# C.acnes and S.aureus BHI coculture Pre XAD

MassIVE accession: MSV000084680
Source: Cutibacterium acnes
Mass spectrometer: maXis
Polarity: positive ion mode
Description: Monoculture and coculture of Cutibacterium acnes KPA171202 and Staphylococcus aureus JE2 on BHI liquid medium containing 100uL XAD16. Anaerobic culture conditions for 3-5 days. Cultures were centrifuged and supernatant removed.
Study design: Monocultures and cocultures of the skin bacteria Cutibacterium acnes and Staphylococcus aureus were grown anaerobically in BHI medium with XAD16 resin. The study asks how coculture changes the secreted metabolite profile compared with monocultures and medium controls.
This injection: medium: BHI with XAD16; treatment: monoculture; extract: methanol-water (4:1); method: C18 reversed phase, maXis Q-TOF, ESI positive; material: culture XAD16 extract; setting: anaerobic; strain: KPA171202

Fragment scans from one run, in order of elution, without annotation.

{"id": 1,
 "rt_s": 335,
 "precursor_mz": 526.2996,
 "peak_list": [[155.0832, 8], [183.1483, 11], [187.1091, 7], [195.1109, 8], [197.1280, 7], [197.1639, 9], [211.1421, 7], [215.1427, 6], [217.1333, 8], [227.1522, 7], [229.1551, 100], [230.1571, 14], [245.1130, 27], [264.1320, 7], [267.1332, 21], [268.1331, 6], [312.1729, 11], [342.1801, 12], [413.2197, 5], [455.2628, 6], [522.3030, 12], [523.3091, 5]]}

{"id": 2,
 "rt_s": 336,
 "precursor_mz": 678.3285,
 "peak_list": [[157.0961, 5], [167.0811, 8], [183.1475, 5], [185.0926, 7], [199.0720, 24], [212.1037, 25], [229.1547, 100], [230.1144, 6], [230.1582, 13], [242.1130, 7], [244.1295, 13], [245.1300, 8], [270.1088, 9], [309.1483, 7], [314.1535, 5], [436.1798, 6], [440.2505, 18], [441.2534, 5], [516.2139, 9], [534.2177, 24], [535.2250, 9], [647.3050, 11]]}

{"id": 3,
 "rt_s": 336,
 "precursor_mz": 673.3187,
 "peak_list": [[147.0771, 16], [183.1502, 3], [195.1144, 2], [211.1436, 2], [226.1205, 3], [227.1037, 7], [229.1547, 5], [230.1146, 2], [233.1279, 3], [244.1295, 100], [245.1322, 13], [267.1330, 21], [268.1387, 5], [341.1820, 3], [402.1988, 2], [670.4092, 4]]}

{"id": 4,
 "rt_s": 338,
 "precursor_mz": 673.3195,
 "peak_list": [[120.0794, 5], [130.0505, 4], [147.0767, 16], [155.0791, 3], [183.1484, 8], [211.1452, 3], [212.1414, 4], [215.1445, 3], [217.1331, 3], [227.1021, 9], [229.1196, 4], [229.1517, 15], [230.1135, 6], [230.1556, 3], [233.1233, 3], [244.1290, 100], [245.1283, 19], [267.1320, 22], [268.1384, 3], [286.1767, 3], [341.1763, 5], [447.2243, 5]]}

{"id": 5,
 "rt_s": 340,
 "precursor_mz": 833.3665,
 "peak_list": [[136.0757, 13], [183.1497, 4], [185.0920, 11], [197.1278, 4], [215.1386, 5], [225.1250, 9], [229.1531, 17], [230.1094, 6], [244.1303, 6], [245.1134, 4], [260.1247, 100], [261.1279, 12], [326.2081, 10], [340.1499, 31], [341.1598, 4], [344.1807, 4], [365.1832, 4], [383.1934, 17], [411.1889, 44], [412.1870, 9], [546.2546, 6], [574.2474, 10]]}

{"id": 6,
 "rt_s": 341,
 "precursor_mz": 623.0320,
 "peak_list": [[229.1553, 4], [245.1154, 4], [245.9358, 4], [287.9463, 4], [289.9420, 4], [331.9540, 11], [351.9593, 9], [353.9571, 4], [393.9696, 21], [413.9773, 14], [415.9725, 12], [455.9878, 20], [457.9839, 7], [475.9941, 22], [477.9900, 36], [478.9868, 4], [527.1915, 6], [540.0048, 100], [541.0087, 12], [558.0153, 33], [559.0200, 5], [623.0324, 95]]}

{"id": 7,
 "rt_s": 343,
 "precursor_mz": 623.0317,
 "peak_list": [[229.1551, 7], [269.9378, 5], [289.9428, 7], [290.9283, 4], [329.9585, 4], [331.9548, 12], [351.9610, 9], [353.9550, 6], [373.9651, 5], [393.9696, 23], [413.9760, 12], [415.9739, 14], [455.9857, 19], [457.9844, 6], [475.9940, 21], [477.9886, 37], [527.1940, 5], [540.0044, 99], [541.0096, 12], [558.0158, 33], [559.0183, 5], [623.0305, 100]]}

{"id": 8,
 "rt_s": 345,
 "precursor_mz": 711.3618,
 "peak_list": [[212.1401, 8], [226.1186, 10], [226.1572, 5], [229.1535, 6], [278.1497, 10], [295.1779, 5], [296.1629, 6], [323.1718, 15], [331.1610, 22], [391.2327, 9], [395.2273, 6], [419.2288, 6], [428.2147, 100], [429.2199, 21], [526.2693, 8], [599.3181, 13], [600.3218, 5], [617.3300, 8], [673.3387, 19], [674.3439, 7], [698.3886, 15], [699.3909, 7]]}

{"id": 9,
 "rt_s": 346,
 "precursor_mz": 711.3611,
 "peak_list": [[195.1134, 8], [212.1398, 9], [226.1197, 9], [229.1530, 13], [278.1501, 10], [296.1622, 6], [314.1352, 6], [323.1716, 17], [331.1603, 22], [332.1657, 6], [391.2321, 7], [419.2299, 6], [428.2131, 100], [429.2172, 23], [526.2673, 8], [575.2811, 7], [599.3159, 12], [617.3281, 10], [673.3351, 19], [674.3388, 8], [698.3864, 14], [699.3902, 7]]}

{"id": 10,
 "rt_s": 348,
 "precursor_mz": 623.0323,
 "peak_list": [[211.1806, 7], [229.1553, 10], [230.1145, 16], [239.1738, 6], [269.9379, 5], [287.9453, 5], [289.9442, 5], [331.9531, 9], [337.2245, 5], [351.9600, 8], [393.9716, 18], [413.9774, 12], [415.9708, 14], [455.9897, 16], [457.9861, 7], [475.9938, 24], [477.9892, 39], [527.1946, 6], [540.0059, 94], [541.0089, 12], [558.0165, 30], [623.0322, 100]]}

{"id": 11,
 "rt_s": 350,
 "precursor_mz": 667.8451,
 "peak_list": [[120.0805, 5], [147.0762, 5], [209.0973, 3], [211.1427, 4], [229.1562, 5], [244.1298, 59], [245.1304, 11], [268.1646, 4], [278.1499, 8], [294.1786, 4], [296.1605, 10], [324.1561, 3], [341.1817, 100], [342.1855, 14], [377.2160, 4], [391.2358, 6], [395.2326, 4], [419.2320, 6], [526.2725, 7], [599.3165, 8], [600.3206, 5], [617.3282, 6]]}

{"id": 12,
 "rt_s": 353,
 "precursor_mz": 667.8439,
 "peak_list": [[120.0815, 5], [147.0746, 7], [209.0934, 7], [211.1436, 5], [212.1402, 5], [227.1022, 5], [229.1530, 10], [244.1298, 64], [245.1317, 12], [268.1722, 5], [278.1485, 8], [296.1602, 7], [341.1821, 100], [342.1858, 18], [391.2316, 6], [419.2272, 6], [526.2707, 8], [599.3227, 9], [600.3194, 7], [617.3256, 6], [665.3263, 10], [666.3264, 5]]}

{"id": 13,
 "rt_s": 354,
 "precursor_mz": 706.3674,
 "peak_list": [[183.1485, 4], [213.0850, 7], [230.1134, 100], [231.1159, 10], [245.1209, 5], [252.1328, 4], [294.1465, 4], [312.1547, 8], [337.2233, 23], [338.2278, 4], [365.2182, 24], [366.2187, 7], [383.2292, 25], [384.2313, 6], [399.1983, 5], [411.2232, 40], [412.2278, 10], [574.2848, 8], [594.3255, 13], [595.3290, 7], [609.3414, 15], [610.3438, 7]]}

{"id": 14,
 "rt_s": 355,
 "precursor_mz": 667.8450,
 "peak_list": [[130.0648, 7], [147.0769, 5], [195.1155, 5], [209.0902, 5], [211.1420, 6], [229.1557, 16], [230.1167, 7], [244.1283, 60], [245.1252, 11], [278.1498, 12], [296.1603, 7], [334.1525, 11], [341.1808, 100], [342.1825, 15], [383.2269, 12], [391.2392, 6], [419.2329, 7], [488.2508, 7], [526.2638, 6], [599.3200, 9], [617.3258, 6], [622.0242, 6]]}

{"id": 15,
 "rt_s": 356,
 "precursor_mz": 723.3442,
 "peak_list": [[146.0811, 6], [183.1466, 5], [212.1019, 18], [229.1544, 100], [230.1582, 13], [244.1311, 8], [245.1138, 5], [289.1017, 10], [314.1439, 5], [343.1989, 6], [360.1398, 19], [379.2012, 5], [439.2915, 14], [440.2509, 30], [441.2522, 7], [526.2100, 6], [534.2179, 18], [535.2234, 9], [544.2241, 5], [647.3056, 9], [673.2841, 5], [720.3539, 5]]}

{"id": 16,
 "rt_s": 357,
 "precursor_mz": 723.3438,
 "peak_list": [[146.0817, 6], [183.1487, 5], [184.1066, 5], [212.1033, 21], [229.1539, 100], [230.1553, 12], [244.1315, 6], [245.1145, 7], [280.1989, 7], [289.1012, 14], [309.1498, 6], [360.1405, 19], [379.1949, 7], [439.2874, 13], [440.2493, 27], [441.2520, 9], [516.2047, 7], [534.2151, 16], [535.2260, 7], [605.2592, 5], [647.3028, 7], [720.3613, 6]]}

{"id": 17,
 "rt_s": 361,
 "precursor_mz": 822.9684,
 "peak_list": [[195.1110, 3], [197.1294, 3], [205.1327, 5], [211.1402, 2], [212.1016, 2], [215.1407, 3], [217.1198, 3], [226.1597, 4], [227.1027, 2], [229.1506, 4], [230.1142, 4], [244.1272, 4], [245.1136, 8], [254.1479, 5], [263.1389, 15], [264.1403, 4], [344.1774, 3], [360.1898, 100], [361.1916, 16], [409.2177, 3], [459.2625, 4], [638.3452, 6]]}

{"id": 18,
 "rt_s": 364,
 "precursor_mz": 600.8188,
 "peak_list": [[136.0753, 10], [155.0818, 14], [183.1502, 9], [211.1459, 17], [217.1338, 22], [229.1553, 75], [230.1573, 11], [245.1289, 19], [247.1198, 19], [275.1148, 18], [286.1768, 23], [294.1444, 8], [312.1574, 17], [326.2093, 9], [360.1930, 7], [372.1687, 7], [383.2295, 100], [384.2333, 21], [399.2032, 11], [411.2250, 31], [562.2654, 6], [574.2891, 8]]}

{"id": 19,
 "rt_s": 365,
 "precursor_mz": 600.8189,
 "peak_list": [[120.0803, 8], [136.0753, 13], [155.0804, 13], [183.1488, 15], [211.1417, 26], [217.1332, 15], [229.1538, 84], [230.1581, 9], [233.1266, 8], [245.1288, 22], [247.1178, 26], [261.1197, 9], [266.1477, 10], [275.1120, 18], [286.1751, 24], [312.1540, 20], [360.1919, 9], [383.2273, 100], [384.2309, 26], [399.2012, 9], [411.2226, 25], [530.2990, 9]]}

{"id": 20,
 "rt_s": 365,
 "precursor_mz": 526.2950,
 "peak_list": [[98.0982, 4], [120.0804, 11], [195.1132, 8], [197.1639, 31], [209.0902, 7], [217.1325, 9], [225.1604, 16], [245.1138, 100], [246.1158, 13], [314.1852, 4], [322.2132, 4], [342.1809, 35], [343.1836, 8], [355.1580, 4], [358.2118, 5], [427.2697, 14], [428.2701, 5], [455.2651, 30], [456.2695, 8], [472.2929, 7], [473.2944, 4], [486.2724, 3]]}

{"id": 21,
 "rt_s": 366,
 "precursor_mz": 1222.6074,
 "peak_list": [[229.1518, 4], [233.1254, 4], [245.1107, 5], [263.1364, 3], [308.2015, 4], [320.1550, 4], [344.1786, 7], [360.1930, 5], [380.1917, 3], [383.2195, 8], [384.2294, 5], [440.2483, 8], [583.3323, 6], [584.3204, 4], [627.3599, 8], [628.3542, 6], [686.4002, 7], [748.3870, 4], [769.3560, 5], [770.3929, 3], [852.4789, 3], [1222.6125, 100]]}

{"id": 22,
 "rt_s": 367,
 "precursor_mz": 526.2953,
 "peak_list": [[98.0968, 9], [120.0797, 11], [167.1180, 5], [195.1133, 6], [197.1645, 27], [209.0904, 4], [217.1323, 9], [225.1593, 15], [245.1136, 100], [246.1188, 10], [314.1847, 5], [322.2135, 5], [342.1815, 42], [343.1840, 8], [355.1661, 4], [358.2075, 6], [427.2708, 13], [428.2704, 4], [455.2650, 25], [456.2679, 7], [472.2907, 10], [486.2723, 4]]}

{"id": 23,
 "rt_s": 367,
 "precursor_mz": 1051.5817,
 "peak_list": [[225.1576, 11], [245.1126, 60], [246.1173, 8], [322.2097, 8], [342.1806, 16], [355.1639, 7], [373.1731, 12], [455.2632, 36], [456.2664, 8], [472.2911, 9], [555.3306, 8], [583.3220, 100], [584.3238, 34], [585.3284, 7], [638.3440, 6], [679.4170, 6], [807.4747, 23], [808.4749, 16], [827.4282, 86], [828.4307, 45], [829.4307, 11], [1051.5829, 25]]}

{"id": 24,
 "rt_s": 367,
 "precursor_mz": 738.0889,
 "peak_list": [[197.1310, 8], [199.1082, 14], [226.1543, 58], [227.1030, 35], [227.1578, 8], [229.1174, 16], [229.1537, 19], [245.1177, 11], [254.1496, 45], [296.1928, 10], [308.1961, 10], [342.1790, 19], [344.1810, 100], [345.1843, 19], [346.1878, 7], [427.2771, 8], [440.2516, 8], [455.2633, 13], [472.2928, 14], [583.3230, 41], [584.3270, 14], [638.3524, 16]]}

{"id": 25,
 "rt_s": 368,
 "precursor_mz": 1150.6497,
 "peak_list": [[197.1673, 5], [225.1584, 11], [322.2160, 14], [342.1822, 13], [344.1809, 17], [427.2675, 5], [455.2647, 25], [456.2637, 6], [472.2385, 19], [555.3295, 5], [583.3232, 100], [584.3267, 39], [585.3233, 12], [679.4166, 10], [807.4756, 35], [808.4763, 24], [809.4834, 6], [909.4692, 5], [926.4979, 72], [927.5018, 38], [928.4988, 12], [1150.6552, 28]]}

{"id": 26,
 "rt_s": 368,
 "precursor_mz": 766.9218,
 "peak_list": [[169.1349, 21], [199.1091, 10], [227.1015, 31], [247.1292, 9], [296.1998, 9], [310.1404, 16], [342.1810, 10], [344.1812, 100], [345.1839, 17], [381.2142, 31], [409.2092, 82], [410.2136, 20], [455.2632, 17], [480.2820, 25], [508.2772, 88], [509.2802, 35], [555.3296, 8], [583.3234, 72], [584.3290, 22], [607.3452, 35], [608.3530, 12], [682.3876, 8]]}

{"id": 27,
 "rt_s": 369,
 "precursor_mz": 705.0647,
 "peak_list": [[120.0802, 4], [217.1342, 4], [226.1555, 26], [229.1533, 5], [245.1130, 100], [246.1165, 11], [254.1497, 18], [296.1994, 7], [308.1971, 4], [342.1808, 13], [391.2361, 5], [409.2416, 5], [427.2692, 7], [455.2648, 11], [472.2920, 6], [537.2985, 5], [555.3292, 4], [583.3287, 24], [584.3256, 7], [620.3372, 4], [638.3521, 11], [639.3597, 4]]}

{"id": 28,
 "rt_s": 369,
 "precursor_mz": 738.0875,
 "peak_list": [[169.1348, 7], [199.1071, 16], [226.1542, 49], [227.1019, 33], [227.1539, 6], [229.1171, 9], [229.1561, 16], [247.1255, 6], [254.1487, 26], [342.1779, 19], [344.1807, 100], [345.1840, 15], [409.2430, 8], [455.2646, 17], [456.2674, 6], [486.2654, 8], [537.3040, 10], [555.3301, 7], [583.3246, 43], [584.3260, 15], [620.3398, 9], [638.3458, 14]]}

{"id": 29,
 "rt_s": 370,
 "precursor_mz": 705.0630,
 "peak_list": [[195.1119, 4], [197.1298, 6], [226.1547, 24], [227.1559, 5], [229.1535, 7], [244.1308, 8], [245.1134, 100], [246.1176, 13], [254.1506, 20], [296.1935, 4], [308.1961, 10], [342.1798, 12], [391.2396, 5], [409.2442, 4], [427.2699, 8], [455.2671, 12], [472.2921, 7], [537.3054, 6], [583.3221, 24], [584.3263, 10], [638.3515, 10], [639.3472, 4]]}

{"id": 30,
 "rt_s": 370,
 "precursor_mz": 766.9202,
 "peak_list": [[169.1326, 18], [197.1292, 12], [227.1020, 26], [229.1550, 19], [244.1288, 21], [245.1164, 11], [296.1968, 15], [310.1375, 23], [342.1813, 14], [344.1803, 90], [345.1859, 23], [381.2126, 40], [409.2074, 76], [410.2096, 16], [455.2624, 24], [480.2821, 18], [508.2769, 100], [509.2787, 27], [583.3253, 64], [584.3256, 18], [607.3454, 30], [608.3500, 13]]}

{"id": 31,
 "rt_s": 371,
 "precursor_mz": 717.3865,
 "peak_list": [[169.1337, 15], [229.1552, 5], [245.1135, 100], [246.1166, 12], [268.2011, 5], [310.1383, 14], [342.1807, 7], [381.2126, 18], [409.2088, 50], [410.2086, 8], [455.2671, 13], [456.2637, 4], [472.2914, 5], [480.2829, 10], [508.2761, 43], [509.2804, 11], [555.3312, 5], [583.3235, 42], [584.3255, 15], [585.3242, 4], [607.3430, 15], [608.3444, 5]]}

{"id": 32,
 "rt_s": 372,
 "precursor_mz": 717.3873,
 "peak_list": [[169.1336, 12], [245.1133, 100], [246.1154, 12], [292.1286, 4], [296.1961, 5], [310.1406, 9], [342.1807, 10], [355.1633, 4], [381.2134, 20], [409.2068, 47], [410.2105, 10], [427.2675, 6], [455.2639, 14], [480.2800, 11], [508.2753, 38], [509.2788, 13], [555.3309, 5], [583.3230, 40], [584.3250, 13], [585.3290, 5], [607.3441, 12], [682.3905, 5]]}

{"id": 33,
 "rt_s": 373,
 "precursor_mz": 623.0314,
 "peak_list": [[269.9382, 4], [289.9436, 6], [290.9294, 5], [291.9402, 6], [309.9500, 4], [331.9530, 10], [333.9508, 4], [351.9608, 8], [353.9564, 4], [393.9698, 23], [395.9689, 5], [413.9761, 13], [415.9705, 15], [455.9867, 23], [457.9845, 6], [475.9935, 22], [477.9895, 44], [478.9880, 6], [540.0056, 100], [541.0087, 12], [558.0176, 33], [623.0322, 98]]}

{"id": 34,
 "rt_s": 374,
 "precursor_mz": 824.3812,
 "peak_list": [[212.1038, 19], [217.0815, 10], [229.1550, 100], [230.1566, 10], [245.1149, 7], [274.0924, 7], [284.1248, 6], [288.1192, 9], [344.1817, 6], [376.1487, 7], [419.1928, 6], [440.2482, 46], [441.2510, 11], [473.1666, 18], [491.1763, 48], [492.1822, 10], [516.2090, 7], [534.2189, 20], [535.2186, 7], [562.2150, 29], [563.2153, 9], [647.3026, 17]]}

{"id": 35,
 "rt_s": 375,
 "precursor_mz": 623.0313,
 "peak_list": [[245.9374, 4], [269.9381, 4], [287.9476, 7], [289.9433, 7], [329.9574, 4], [331.9531, 10], [351.9589, 9], [352.9435, 5], [353.9564, 6], [393.9696, 21], [413.9766, 12], [415.9725, 14], [455.9882, 15], [457.9832, 6], [475.9919, 23], [477.9892, 37], [478.9846, 5], [540.0057, 100], [541.0069, 11], [558.0166, 33], [559.0212, 6], [623.0319, 92]]}

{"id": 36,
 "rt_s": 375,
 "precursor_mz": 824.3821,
 "peak_list": [[212.1019, 16], [217.0813, 8], [229.1544, 100], [230.1562, 10], [274.0914, 10], [275.1011, 8], [288.1204, 13], [344.1814, 11], [360.1903, 7], [376.1517, 14], [440.2508, 51], [441.2458, 7], [452.1869, 6], [473.1654, 16], [474.1726, 7], [491.1760, 58], [492.1802, 11], [516.2054, 8], [534.2206, 22], [535.2221, 7], [562.2117, 37], [647.3058, 19]]}

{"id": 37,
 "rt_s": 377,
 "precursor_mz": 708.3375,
 "peak_list": [[133.0877, 7], [212.1006, 22], [226.1595, 8], [229.1552, 100], [230.1151, 6], [230.1580, 9], [241.0823, 47], [245.1138, 29], [259.0930, 16], [302.1367, 11], [309.1495, 6], [314.1914, 7], [330.1307, 25], [331.1317, 7], [440.2487, 18], [452.1882, 9], [516.2057, 9], [534.2184, 13], [583.3261, 6], [638.3458, 6], [647.3134, 9], [648.2973, 6]]}

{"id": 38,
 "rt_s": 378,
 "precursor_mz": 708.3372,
 "peak_list": [[177.1121, 6], [212.1068, 19], [229.1558, 100], [230.1133, 7], [230.1623, 10], [241.0834, 37], [245.1153, 26], [259.0931, 20], [302.1383, 9], [314.1446, 6], [330.1308, 22], [331.1298, 7], [343.1908, 8], [423.2269, 6], [440.2469, 18], [441.2578, 7], [452.1869, 5], [516.2173, 6], [534.2203, 16], [583.3275, 7], [647.3008, 7], [648.3186, 6]]}

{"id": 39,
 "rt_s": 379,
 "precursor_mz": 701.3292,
 "peak_list": [[133.0873, 14], [167.0784, 7], [211.1464, 8], [212.1033, 18], [226.1543, 11], [227.0693, 11], [229.1559, 100], [230.1126, 11], [230.1575, 11], [244.1300, 14], [245.0791, 14], [245.1152, 17], [288.1174, 10], [314.1542, 9], [316.1185, 23], [325.1811, 7], [343.1924, 8], [440.2568, 24], [500.1883, 7], [534.2241, 28], [631.2656, 8], [647.3048, 10]]}

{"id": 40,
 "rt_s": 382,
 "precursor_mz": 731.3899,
 "peak_list": [[169.1340, 21], [183.1482, 10], [200.1378, 11], [215.1347, 10], [227.1002, 10], [229.1537, 53], [230.1220, 10], [244.1294, 14], [245.1121, 100], [246.1150, 19], [247.1123, 11], [338.1296, 19], [342.1832, 10], [344.1783, 13], [406.1967, 17], [409.2081, 12], [437.2039, 17], [440.2557, 14], [455.2586, 11], [536.2694, 30], [583.3240, 44], [635.3378, 14]]}

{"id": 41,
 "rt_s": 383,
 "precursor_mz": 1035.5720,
 "peak_list": [[245.1130, 100], [246.1144, 14], [355.1616, 4], [373.1698, 7], [409.2435, 4], [455.2664, 3], [518.3028, 3], [537.2999, 3], [583.3262, 23], [584.3301, 10], [638.3458, 14], [639.3543, 6], [683.3814, 3], [827.4345, 32], [828.4403, 13], [829.4467, 4], [848.4604, 13], [849.4523, 5], [926.5070, 5], [933.5541, 3], [1032.6030, 11], [1033.6158, 6]]}

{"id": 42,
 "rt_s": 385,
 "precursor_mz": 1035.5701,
 "peak_list": [[245.1102, 100], [246.1105, 11], [356.1333, 4], [373.1657, 9], [409.2433, 7], [455.2493, 4], [518.2978, 5], [537.2930, 6], [583.3194, 28], [584.3163, 10], [585.3137, 4], [638.3423, 16], [639.3498, 7], [729.3851, 4], [827.4251, 40], [828.4196, 12], [829.4308, 5], [848.4366, 11], [849.4290, 5], [926.4788, 5], [1032.5914, 12], [1033.5950, 10]]}

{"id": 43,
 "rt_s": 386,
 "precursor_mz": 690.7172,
 "peak_list": [[133.0848, 12], [169.1337, 8], [197.1269, 7], [212.1063, 11], [227.0645, 20], [227.1026, 8], [229.1544, 62], [230.1571, 12], [245.1129, 100], [246.1186, 16], [298.1068, 13], [308.2024, 7], [314.1849, 8], [342.1845, 12], [406.1955, 26], [440.2485, 9], [455.2631, 17], [456.2673, 8], [534.2189, 9], [583.3252, 34], [584.3286, 9], [638.3511, 19]]}

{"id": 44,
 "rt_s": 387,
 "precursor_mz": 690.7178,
 "peak_list": [[133.0894, 9], [147.1042, 8], [177.1125, 13], [195.1133, 9], [211.1468, 7], [212.1049, 12], [227.0668, 19], [229.1532, 44], [230.1536, 8], [245.1120, 100], [246.1162, 10], [342.1773, 9], [406.1928, 26], [407.1918, 8], [440.2560, 8], [455.2679, 8], [472.3087, 8], [516.2041, 10], [534.2244, 9], [583.3286, 31], [584.3345, 12], [638.3486, 16]]}

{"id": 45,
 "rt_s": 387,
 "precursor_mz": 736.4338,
 "peak_list": [[133.0862, 4], [155.0913, 2], [167.0817, 3], [177.1136, 4], [183.1562, 2], [209.0533, 3], [227.1000, 2], [229.1612, 8], [230.1076, 3], [231.1232, 3], [237.0985, 2], [244.1003, 4], [244.1253, 3], [245.1164, 5], [267.0961, 2], [307.1246, 16], [308.1335, 2], [310.1714, 3], [365.1586, 2], [406.1954, 100], [407.1996, 19], [408.1895, 3]]}

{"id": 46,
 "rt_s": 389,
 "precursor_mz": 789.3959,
 "peak_list": [[133.0859, 14], [144.0704, 11], [177.1104, 12], [183.1464, 11], [211.1460, 14], [214.0910, 10], [215.1357, 10], [226.1194, 13], [228.1051, 10], [229.1522, 42], [230.1177, 15], [230.1590, 12], [244.1260, 19], [245.1265, 13], [307.1261, 29], [361.1597, 16], [406.1949, 100], [407.1977, 18], [428.2180, 37], [429.2170, 10], [440.2556, 10], [551.2357, 14]]}

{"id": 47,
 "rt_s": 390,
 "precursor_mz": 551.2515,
 "peak_list": [[133.0866, 13], [136.0776, 17], [167.0766, 10], [183.1510, 14], [229.1562, 18], [244.1296, 18], [245.1225, 14], [251.1426, 47], [255.1015, 11], [265.1543, 13], [305.0919, 42], [323.1021, 34], [341.1112, 15], [376.1609, 10], [420.1555, 50], [421.1518, 18], [438.1660, 59], [439.1677, 21], [505.2529, 26], [533.2319, 51], [534.2417, 16], [551.2493, 100]]}

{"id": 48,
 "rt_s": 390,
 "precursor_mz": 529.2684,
 "peak_list": [[120.0835, 3], [130.0669, 13], [133.0864, 2], [158.0622, 3], [183.1425, 3], [227.1183, 100], [228.1216, 14], [229.1558, 11], [255.1141, 97], [256.1176, 18], [283.1092, 17], [284.1085, 6]]}

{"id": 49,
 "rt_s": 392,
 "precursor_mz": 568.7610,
 "peak_list": [[133.0827, 24], [141.1007, 20], [155.0965, 16], [173.1190, 13], [177.1118, 26], [186.1214, 100], [187.1282, 25], [201.1227, 30], [214.1328, 31], [215.1290, 21], [229.1077, 15], [229.1488, 16], [230.1266, 23], [266.1385, 14], [284.1167, 35], [284.1525, 48], [312.1640, 30], [351.1924, 14], [369.2247, 21], [397.2024, 37], [397.2388, 18], [496.2513, 16]]}

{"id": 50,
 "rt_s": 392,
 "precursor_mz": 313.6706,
 "peak_list": [[101.0644, 5], [109.1062, 5], [116.0765, 35], [143.1020, 7], [160.0423, 6], [162.0771, 7], [173.1818, 5], [178.0490, 10], [178.0839, 9], [183.1532, 10], [199.1506, 5], [206.0609, 53], [207.0330, 5], [208.0887, 6], [231.0749, 5], [231.0997, 7], [266.1966, 5], [273.1419, 100], [274.1386, 27], [301.1392, 23], [301.1872, 5], [302.1599, 6]]}

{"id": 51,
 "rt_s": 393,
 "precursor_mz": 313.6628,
 "peak_list": [[112.1096, 5], [116.0430, 7], [116.0640, 19], [116.0910, 11], [132.0955, 7], [157.0985, 6], [160.0431, 5], [169.0994, 4], [178.0585, 17], [183.1494, 13], [205.0610, 6], [206.0531, 46], [206.0962, 6], [207.0433, 5], [217.0599, 6], [217.0856, 5], [273.1338, 100], [274.1264, 29], [275.1296, 6], [301.1102, 16], [301.1373, 20], [301.1760, 8]]}

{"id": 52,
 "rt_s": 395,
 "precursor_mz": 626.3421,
 "peak_list": [[116.0681, 12], [177.1004, 8], [183.1430, 67], [184.1488, 7], [206.0544, 22], [211.1373, 51], [229.1407, 12], [273.0673, 13], [273.1267, 100], [274.1289, 16], [274.1875, 7], [301.1208, 45], [302.1228, 10], [326.2111, 12], [398.1743, 9], [539.9888, 7], [540.9601, 9], [541.0094, 16], [622.0002, 10], [623.0034, 92], [624.0100, 30], [624.0921, 7]]}

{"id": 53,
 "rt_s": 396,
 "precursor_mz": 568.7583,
 "peak_list": [[127.0875, 8], [133.0843, 9], [141.1017, 12], [155.0779, 20], [169.0956, 22], [186.1210, 100], [187.1291, 8], [201.1212, 35], [202.1222, 8], [214.1167, 23], [229.1160, 9], [256.1249, 11], [266.1453, 17], [284.1210, 71], [285.1194, 13], [312.1524, 30], [330.1603, 11], [369.2042, 17], [397.2086, 35], [398.2115, 9], [429.2208, 9], [496.2648, 19]]}

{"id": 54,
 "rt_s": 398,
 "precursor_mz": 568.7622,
 "peak_list": [[133.0847, 6], [141.0997, 9], [155.0770, 12], [169.0910, 11], [186.1184, 100], [187.1210, 12], [201.1171, 35], [214.1113, 16], [230.1071, 6], [266.1396, 11], [284.1163, 60], [285.1172, 7], [300.1487, 6], [312.1441, 31], [330.1599, 9], [369.2026, 19], [397.1984, 39], [398.2010, 10], [429.2208, 7], [468.2679, 8], [496.2686, 10], [497.2639, 6]]}

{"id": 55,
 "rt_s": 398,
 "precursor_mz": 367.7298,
 "peak_list": [[115.0795, 5], [141.1010, 5], [147.0695, 13], [154.1180, 100], [155.1216, 25], [161.0253, 4], [170.0487, 6], [171.0297, 6], [182.1113, 49], [227.1074, 6], [244.1202, 20], [245.1107, 5], [261.1342, 4], [267.1951, 15], [268.1968, 6], [282.2010, 6], [295.1895, 37], [296.1818, 7], [297.2029, 9], [309.1239, 5], [352.1009, 5], [365.1927, 7]]}

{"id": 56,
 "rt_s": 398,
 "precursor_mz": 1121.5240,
 "peak_list": [[230.1072, 79], [245.1137, 72], [339.1179, 34], [344.1682, 43], [365.2063, 74], [365.2410, 37], [366.2008, 34], [366.2226, 45], [455.2503, 42], [461.2605, 34], [583.2909, 39], [584.3134, 40], [594.2603, 47], [595.3291, 43], [781.4344, 42], [892.4797, 43], [926.5138, 39], [927.5044, 41], [1008.4400, 39], [1104.4338, 100], [1104.5524, 74], [1105.4524, 93]]}

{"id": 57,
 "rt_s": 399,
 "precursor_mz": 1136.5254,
 "peak_list": [[245.1111, 17], [284.1121, 24], [345.1780, 16], [397.1884, 37], [397.2167, 38], [398.1856, 16], [496.2618, 25], [496.3000, 19], [610.2939, 31], [625.3044, 19], [640.2625, 21], [709.3460, 28], [709.3798, 30], [709.4230, 22], [825.4151, 63], [826.4082, 32], [923.3649, 100], [923.4180, 76], [924.3934, 38], [925.3657, 26], [1038.4874, 35], [1038.5421, 22]]}

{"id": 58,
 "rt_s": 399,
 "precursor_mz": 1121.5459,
 "peak_list": [[154.0816, 7], [230.0919, 10], [230.1206, 6], [245.0738, 9], [245.1093, 10], [326.1611, 8], [337.1971, 8], [344.1585, 7], [344.1879, 11], [365.2012, 11], [367.2004, 6], [440.2552, 6], [455.2396, 7], [583.2687, 8], [594.2753, 7], [595.3413, 8], [616.2803, 6], [693.3432, 6], [1042.4269, 6], [1104.5259, 9], [1105.5577, 12], [1121.5415, 100]]}

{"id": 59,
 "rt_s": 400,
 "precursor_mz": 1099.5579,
 "peak_list": [[183.1525, 22], [211.1377, 10], [230.1010, 34], [252.1297, 15], [337.2251, 60], [338.2225, 19], [359.1272, 17], [359.1812, 12], [365.2107, 78], [366.1758, 13], [366.2166, 33], [366.2626, 13], [440.2390, 10], [441.2650, 11], [506.2267, 11], [594.3051, 100], [595.2753, 30], [595.3246, 62], [596.2731, 10], [596.3119, 12], [661.2435, 9], [870.4384, 9]]}

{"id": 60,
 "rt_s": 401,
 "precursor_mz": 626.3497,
 "peak_list": [[116.0692, 9], [133.0843, 22], [177.1078, 10], [183.1480, 22], [206.0579, 17], [211.1412, 22], [229.1454, 9], [245.1070, 7], [245.1307, 7], [273.1286, 29], [274.1292, 8], [301.1233, 21], [393.2021, 7], [393.9608, 8], [394.9604, 7], [416.9980, 7], [541.0045, 18], [542.0161, 6], [560.0311, 7], [622.0082, 8], [623.0229, 100], [624.0164, 45]]}
